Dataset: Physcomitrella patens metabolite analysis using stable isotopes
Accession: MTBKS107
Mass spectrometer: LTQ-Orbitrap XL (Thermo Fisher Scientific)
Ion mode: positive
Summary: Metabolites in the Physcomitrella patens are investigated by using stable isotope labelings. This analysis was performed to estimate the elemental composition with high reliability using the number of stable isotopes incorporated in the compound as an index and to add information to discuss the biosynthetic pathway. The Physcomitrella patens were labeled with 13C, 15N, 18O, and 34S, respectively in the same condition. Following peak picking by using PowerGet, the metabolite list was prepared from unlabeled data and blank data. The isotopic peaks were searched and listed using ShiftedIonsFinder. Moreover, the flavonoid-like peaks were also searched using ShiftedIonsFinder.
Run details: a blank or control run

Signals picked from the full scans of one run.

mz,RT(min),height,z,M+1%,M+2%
268.212,9.19,3.4e3,-,-,-
419.182,9.23,3.9e3,-,-,-
102.128,9.23,3.2e3,-,-,-
234.985,9.28,4.9e3,-,-,-
280.936,9.28,3.2e3,-,-,-
157.159,9.32,6.3e3,-,-,-
578.418,9.32,3.6e3,-,-,-
232.170,9.32,3.5e3,-,-,-
465.377,9.32,3.4e3,-,-,-
122.964,9.32,3.4e3,-,-,-
242.139,9.40,3.4e3,-,-,-
238.977,9.40,3.4e3,-,-,-
141.961,9.45,6.0e3,-,-,-
198.143,9.45,5.0e3,-,-,-
156.966,9.45,4.5e3,-,-,-
141.954,9.45,3.6e3,-,-,-
253.216,9.45,3.3e3,-,-,-
218.139,9.49,3.2e3,-,-,-
318.228,9.49,3.2e3,-,-,-
269.082,9.53,3.3e3,-,-,-
195.083,9.66,1.1e4,-,-,-
232.974,9.66,8.1e3,-,-,-
279.126,9.66,3.2e3,-,-,-
127.112,9.71,6.0e3,-,-,-
584.204,9.79,3.5e3,-,-,-
175.090,9.79,3.4e3,-,-,-
260.222,9.79,3.4e3,-,-,-
211.133,9.79,3.3e3,-,-,-
139.112,9.84,7.4e3,-,-,-
140.962,9.84,6.9e3,-,-,-
181.011,9.92,1.3e4,-,-,-
143.143,9.92,9.2e3,-,-,-
205.107,9.92,4.5e3,-,-,-
181.122,9.92,3.4e3,-,-,-
155.107,9.97,1.1e4,-,-,-
145.930,9.97,6.8e3,-,-,-
131.070,9.97,3.7e3,-,-,-
272.186,9.97,3.3e3,-,-,-
193.950,9.97,3.2e3,-,-,-
171.138,10.01,8.8e3,-,-,-
214.090,10.01,7.4e3,-,-,-
210.964,10.01,4.4e3,-,-,-
263.865,10.01,4.0e3,-,-,-
133.086,10.05,1.7e4,-,-,-
179.070,10.05,1.7e4,-,-,-
255.988,10.05,1.5e4,-,-,-
129.127,10.05,1.5e4,-,-,-
154.159,10.05,1.5e4,-,-,-
252.011,10.05,1.2e4,-,-,-
237.959,10.05,8.6e3,-,-,-
127.039,10.05,5.2e3,-,-,-
578.310,10.05,3.6e3,-,-,-
113.060,10.05,3.4e3,-,-,-
117.091,10.05,3.3e3,-,-,-
163.940,10.10,1.8e4,-,-,-
172.170,10.10,1.5e4,-,-,-
134.987,10.10,9.3e3,-,-,-
207.969,10.10,6.1e3,-,-,-
101.060,10.10,5.9e3,-,-,-
169.086,10.10,5.9e3,-,-,-
189.958,10.10,5.8e3,-,-,-
272.258,10.10,5.7e3,-,-,-
196.097,10.10,4.6e3,-,-,-
173.154,10.10,4.4e3,-,-,-
221.117,10.10,4.4e3,-,-,-
223.980,10.10,3.4e3,-,-,-
146.938,10.14,1.6e4,-,-,-
136.953,10.14,1.3e4,-,-,-
135.945,10.14,1.3e4,-,-,-
328.321,10.14,9.7e3,-,-,-
283.983,10.14,9.1e3,-,-,-
173.117,10.14,8.0e3,-,-,-
164.948,10.14,6.9e3,-,-,-
190.144,10.14,6.8e3,-,-,-
218.175,10.14,6.1e3,-,-,-
204.159,10.14,4.9e3,-,-,-
135.933,10.14,4.2e3,-,-,-
266.972,10.14,4.0e3,-,-,-
155.012,10.14,3.7e3,-,-,-
145.086,10.14,3.5e3,-,-,-
153.943,10.14,3.5e3,-,-,-
378.911,10.14,3.5e3,-,-,-
153.091,10.14,3.5e3,-,-,-
295.012,10.14,3.4e3,-,-,-
223.118,10.14,3.3e3,-,-,-
194.139,10.14,3.3e3,-,-,-
199.935,10.14,3.3e3,-,-,-
907.261,10.14,3.2e3,-,-,-
294.206,10.18,6.5e3,-,-,-
228.034,10.18,6.2e3,-,-,-
578.292,10.27,3.7e3,-,-,-
232.191,10.27,3.6e3,-,-,-
187.097,10.27,3.4e3,-,-,-
128.107,10.27,3.2e3,-,-,-
360.151,10.35,1.5e4,-,-,-
332.120,10.35,9.5e3,-,-,-
141.127,10.35,3.5e3,-,-,-
195.091,10.40,1.2e4,-,-,-
195.084,10.40,1.0e4,-,-,-
232.975,10.40,1.0e4,-,-,-
232.986,10.40,8.5e3,-,-,-
232.974,10.40,6.7e3,-,-,-
124.097,10.40,5.3e3,-,-,-
315.093,10.40,5.3e3,-,-,-
111.117,10.40,4.2e3,-,-,-
288.217,10.40,3.2e3,-,-,-
236.975,10.44,4.2e3,-,-,-
169.122,10.44,3.9e3,-,-,-
268.176,10.48,3.3e3,-,-,-
213.149,10.57,5.1e3,-,-,-
195.082,10.61,8.4e3,-,-,-
232.976,10.61,6.3e3,-,-,-
150.014,10.61,3.7e3,-,-,-
233.175,10.66,3.5e3,-,-,-
255.243,10.66,3.2e3,-,-,-
578.189,10.70,3.2e3,-,-,-
182.988,10.83,4.1e3,-,-,-
185.154,10.91,3.7e3,-,-,-
320.316,10.91,3.4e3,-,-,-
198.146,10.96,5.5e3,-,-,-
346.943,10.96,3.5e3,-,-,-
578.168,10.96,3.2e3,-,-,-
205.086,11.00,7.4e3,-,-,-
152.017,11.00,6.9e3,-,-,-
192.953,11.00,3.6e3,-,-,-
232.989,11.00,3.5e3,-,-,-
195.083,11.04,5.1e3,-,-,-
195.100,11.09,3.4e3,-,-,-
221.117,11.13,3.9e3,-,-,-
176.922,11.13,3.7e3,-,-,-
347.298,11.13,3.6e3,-,-,-
232.970,11.13,3.4e3,-,-,-
195.093,11.26,7.6e3,-,-,-
143.107,11.26,7.4e3,-,-,-
199.169,11.26,4.5e3,-,-,-
293.038,11.26,3.5e3,-,-,-
130.086,11.30,3.6e3,-,-,-
578.281,11.30,3.4e3,-,-,-
284.267,11.39,5.1e3,-,-,-
393.291,11.39,4.3e3,-,-,-
310.053,11.39,3.5e3,-,-,-
195.083,11.43,9.7e3,-,-,-
197.081,11.43,5.6e3,-,-,-
277.180,11.43,5.0e3,-,-,-
330.007,11.43,4.1e3,-,-,-
907.260,11.43,3.9e3,-,-,-
213.185,11.43,3.8e3,-,-,-
260.222,11.43,3.2e3,-,-,-
242.175,11.47,3.3e3,-,-,-
198.141,11.56,5.7e3,-,-,-
578.232,11.56,4.1e3,-,-,-
669.365,11.56,3.3e3,-,-,-
202.180,11.60,8.5e3,-,-,-
227.201,11.60,5.2e3,-,-,-
271.227,11.60,4.9e3,-,-,-
204.123,11.60,4.7e3,-,-,-
150.058,11.60,4.6e3,-,-,-
209.006,11.60,4.3e3,-,-,-
145.122,11.60,4.2e3,-,-,-
195.083,11.65,1.0e4,-,-,-
171.102,11.65,5.7e3,-,-,-
127.075,11.69,3.5e3,-,-,-
155.143,11.73,6.1e3,-,-,-
184.082,11.77,3.3e3,-,-,-
776.425,11.77,3.2e3,-,-,-
234.170,11.82,3.3e3,-,-,-
288.217,11.86,3.8e3,-,-,-
210.967,11.86,3.2e3,-,-,-
195.084,11.90,1.0e4,-,-,-
227.164,11.90,3.6e3,-,-,-
232.975,11.95,8.1e3,-,-,-
187.133,11.95,4.3e3,-,-,-
232.976,11.99,1.2e4,-,-,-
278.233,11.99,3.9e3,-,-,-
232.968,11.99,3.3e3,-,-,-
232.984,12.08,1.2e4,-,-,-
198.138,12.08,4.5e3,-,-,-
182.982,12.08,3.9e3,-,-,-
327.008,12.25,5.7e3,-,-,-
206.022,12.25,4.4e3,-,-,-
197.092,12.25,3.6e3,-,-,-
255.030,12.33,1.0e4,-,-,-
232.987,12.33,5.4e3,-,-,-
229.144,12.33,3.2e3,-,-,-
141.961,12.55,4.5e3,-,-,-
206.118,12.55,4.2e3,-,-,-
159.006,12.55,3.4e3,-,-,-
276.897,12.55,3.3e3,-,-,-
232.984,12.59,1.3e4,-,-,-
196.129,12.59,3.8e3,-,-,-
270.058,12.59,3.4e3,-,-,-
195.084,12.64,9.3e3,-,-,-
234.985,12.64,6.1e3,-,-,-
231.159,12.68,3.8e3,-,-,-
191.947,12.68,3.7e3,-,-,-
232.976,12.77,1.3e4,-,-,-
190.995,12.77,6.8e3,-,-,-
306.939,12.77,5.6e3,-,-,-
151.035,12.77,4.9e3,-,-,-
300.087,12.81,1.8e4,-,-,-
217.957,12.81,1.8e4,-,-,-
176.922,12.81,5.1e3,-,-,-
345.145,12.81,4.9e3,-,-,-
167.107,12.81,3.4e3,-,-,-
346.111,12.89,4.0e3,-,-,-
347.965,12.89,3.5e3,-,-,-
232.986,12.94,6.9e3,-,-,-
189.962,12.94,3.9e3,-,-,-
438.349,12.98,3.7e3,-,-,-
294.863,13.02,4.8e3,-,-,-
392.154,13.02,4.5e3,-,-,-
200.979,13.02,3.7e3,-,-,-
227.164,13.02,3.3e3,-,-,-
194.118,13.07,6.6e3,-,-,-
393.183,13.07,4.7e3,-,-,-
374.099,13.07,4.2e3,-,-,-
233.175,13.07,3.7e3,-,-,-
366.118,13.11,4.2e3,-,-,-
375.065,13.15,4.4e3,-,-,-
230.946,13.15,3.9e3,-,-,-
189.958,13.15,3.7e3,-,-,-
438.174,13.15,3.3e3,-,-,-
237.019,13.20,1.7e4,-,-,-
178.028,13.20,1.6e4,-,-,-
274.007,13.20,1.3e4,-,-,-
328.082,13.20,8.7e3,-,-,-
311.030,13.20,8.2e3,-,-,-
411.176,13.20,8.0e3,-,-,-
328.093,13.20,7.7e3,-,-,-
465.206,13.20,7.3e3,-,-,-
237.011,13.20,4.6e3,-,-,-
321.012,13.24,7.7e3,-,-,-
277.009,13.24,5.2e3,-,-,-
283.017,13.24,5.0e3,-,-,-
420.123,13.24,4.9e3,-,-,-
320.094,13.28,6.5e3,-,-,-
444.405,13.28,5.5e3,-,-,-
205.030,13.28,3.3e3,-,-,-
279.126,13.28,3.2e3,-,-,-
251.050,13.33,9.7e3,-,-,-
319.146,13.33,5.1e3,-,-,-
263.978,13.33,4.2e3,-,-,-
225.061,13.37,4.8e3,-,-,-
116.053,13.41,1.7e4,-,-,-
374.106,13.41,1.2e4,-,-,-
224.063,13.41,9.4e3,-,-,-
150.044,13.41,9.4e3,-,-,-
184.082,13.41,5.0e3,-,-,-
224.067,13.41,3.8e3,-,-,-
311.996,13.41,3.3e3,-,-,-
339.152,13.46,5.9e3,-,-,-
222.951,13.50,1.4e4,-,-,-
365.152,13.50,1.3e4,-,-,-
419.182,13.50,1.2e4,-,-,-
224.948,13.50,5.5e3,-,-,-
198.132,13.50,5.2e3,-,-,-
748.402,13.50,3.7e3,-,-,-
266.972,13.50,3.3e3,-,-,-
222.037,13.54,3.7e3,-,-,-
183.982,13.54,3.2e3,-,-,-
151.096,13.59,1.7e4,-,-,-
232.022,13.59,1.0e4,-,-,-
388.342,13.59,8.6e3,1,25,-
392.151,13.59,4.0e3,-,-,-
356.114,13.59,3.8e3,-,-,-
194.118,13.63,6.6e3,-,-,-
197.158,13.63,3.7e3,-,-,-
346.093,13.67,1.1e4,-,-,-
168.123,13.72,8.3e3,-,-,-
252.048,13.72,6.7e3,-,-,-
251.054,13.72,5.9e3,-,-,-
268.212,13.72,4.9e3,-,-,-
578.299,13.72,3.2e3,-,-,-
210.134,13.76,3.9e3,-,-,-
777.418,13.76,3.3e3,-,-,-
196.038,13.80,5.6e3,-,-,-
276.970,13.85,1.1e4,-,-,-
258.983,13.85,6.2e3,-,-,-
336.004,13.89,3.7e3,-,-,-
195.085,13.98,1.5e4,-,-,-
217.957,14.02,1.7e4,-,-,-
232.991,14.02,3.3e3,-,-,-
270.058,14.02,3.3e3,-,-,-
205.026,14.06,3.5e3,-,-,-
198.128,14.11,4.1e3,-,-,-
176.921,14.15,3.8e3,-,-,-
174.953,14.19,1.3e4,-,-,-
269.061,14.19,4.8e3,-,-,-
578.178,14.19,3.3e3,-,-,-
206.118,14.24,3.2e3,-,-,-
167.013,14.33,1.7e4,-,-,-
252.048,14.33,4.5e3,-,-,-
164.136,14.33,3.9e3,-,-,-
200.978,14.33,3.8e3,-,-,-
389.346,14.41,3.3e3,-,-,-
209.048,14.46,1.8e4,-,-,-
232.974,14.46,7.0e3,-,-,-
348.347,14.50,3.9e3,-,-,-
195.078,14.50,3.4e3,-,-,-
122.096,14.54,4.8e3,-,-,-
102.034,14.54,4.2e3,-,-,-
321.962,14.54,3.5e3,-,-,-
195.084,14.59,1.2e4,-,-,-
232.990,14.59,5.2e3,-,-,-
182.989,14.59,4.2e3,-,-,-
216.196,14.63,6.3e3,-,-,-
198.123,14.63,4.4e3,-,-,-
195.092,15.02,1.3e4,-,-,-
232.985,15.02,1.0e4,-,-,-
232.976,15.02,9.0e3,-,-,-
182.982,15.02,4.8e3,-,-,-
235.176,15.02,3.7e3,-,-,-
302.196,15.11,3.4e3,-,-,-
200.978,15.11,3.3e3,-,-,-
110.522,15.15,3.2e3,-,-,-
232.985,15.24,7.8e3,-,-,-
166.086,15.24,3.6e3,-,-,-
212.149,15.28,6.2e3,-,-,-
175.090,15.33,3.3e3,-,-,-
232.988,15.41,4.7e3,-,-,-
279.180,15.41,3.7e3,-,-,-
300.202,15.46,3.4e3,-,-,-
254.160,15.50,1.7e4,-,-,-
209.102,15.50,4.4e3,-,-,-
211.952,15.50,3.9e3,-,-,-
200.978,15.50,3.4e3,-,-,-
209.048,15.54,9.4e3,-,-,-
244.191,15.72,3.3e3,-,-,-
578.376,15.72,3.3e3,-,-,-
184.170,15.81,8.4e3,-,-,-
182.989,16.03,4.0e3,-,-,-
302.196,16.07,1.1e4,-,-,-
195.097,16.07,4.0e3,-,-,-
438.349,16.11,4.0e3,-,-,-
171.993,16.20,3.8e3,-,-,-
213.983,16.25,7.1e3,-,-,-
195.084,16.33,1.0e4,-,-,-
232.976,16.38,5.3e3,-,-,-
190.995,16.46,3.2e3,-,-,-
195.080,16.51,5.2e3,-,-,-
224.149,16.55,4.4e3,-,-,-
250.201,16.55,3.7e3,-,-,-
316.197,16.59,4.5e3,-,-,-
344.228,16.59,4.3e3,-,-,-
232.986,16.72,5.2e3,-,-,-
158.000,16.72,3.3e3,-,-,-
195.083,16.77,6.7e3,-,-,-
198.125,16.77,4.8e3,-,-,-
253.128,16.77,4.7e3,-,-,-
228.986,16.77,4.1e3,-,-,-
270.155,16.81,1.0e4,-,-,-
217.957,16.81,6.8e3,-,-,-
200.991,16.81,3.5e3,-,-,-
234.170,16.81,3.3e3,-,-,-
155.003,16.85,3.6e3,-,-,-
578.294,16.85,3.4e3,-,-,-
141.953,16.85,3.2e3,-,-,-
226.159,16.94,3.4e3,-,-,-
176.013,17.07,9.3e3,-,-,-
200.978,17.11,3.4e3,-,-,-
259.050,17.16,6.8e3,-,-,-
578.299,17.16,3.3e3,-,-,-
584.204,17.16,3.3e3,-,-,-
195.084,17.20,9.1e3,-,-,-
312.165,17.20,6.0e3,-,-,-
264.181,17.20,4.9e3,-,-,-
110.522,17.20,4.7e3,-,-,-
194.139,17.20,3.8e3,-,-,-
198.124,17.24,5.0e3,-,-,-
578.433,17.24,3.6e3,-,-,-
232.976,17.28,4.7e3,-,-,-
200.991,17.28,3.4e3,-,-,-
184.961,17.37,1.1e4,-,-,-
258.206,17.37,3.9e3,-,-,-
296.207,17.37,3.2e3,-,-,-
190.995,17.41,3.5e3,-,-,-
360.223,17.45,3.8e3,-,-,-
334.332,17.45,3.7e3,-,-,-
195.091,17.50,1.2e4,-,-,-
195.084,17.50,1.0e4,-,-,-
182.982,17.54,3.3e3,-,-,-
242.035,17.63,1.0e4,-,-,-
182.988,17.63,4.9e3,-,-,-
102.128,17.63,3.3e3,-,-,-
578.125,17.63,3.2e3,-,-,-
345.204,17.63,3.2e3,-,-,-
374.063,17.67,3.6e3,-,-,-
225.987,17.67,3.5e3,-,-,-
117.091,17.72,5.7e3,-,-,-
226.126,17.72,3.3e3,-,-,-
802.440,17.76,7.8e3,-,-,-
775.421,17.76,3.5e3,-,-,-
178.134,17.84,5.2e3,-,-,-
314.181,17.89,1.7e4,-,-,-
156.966,17.89,8.0e3,-,-,-
224.012,17.98,4.1e3,-,-,-
195.094,18.02,4.9e3,-,-,-
232.985,18.15,8.2e3,-,-,-
217.957,18.15,7.6e3,-,-,-
213.160,18.15,5.8e3,-,-,-
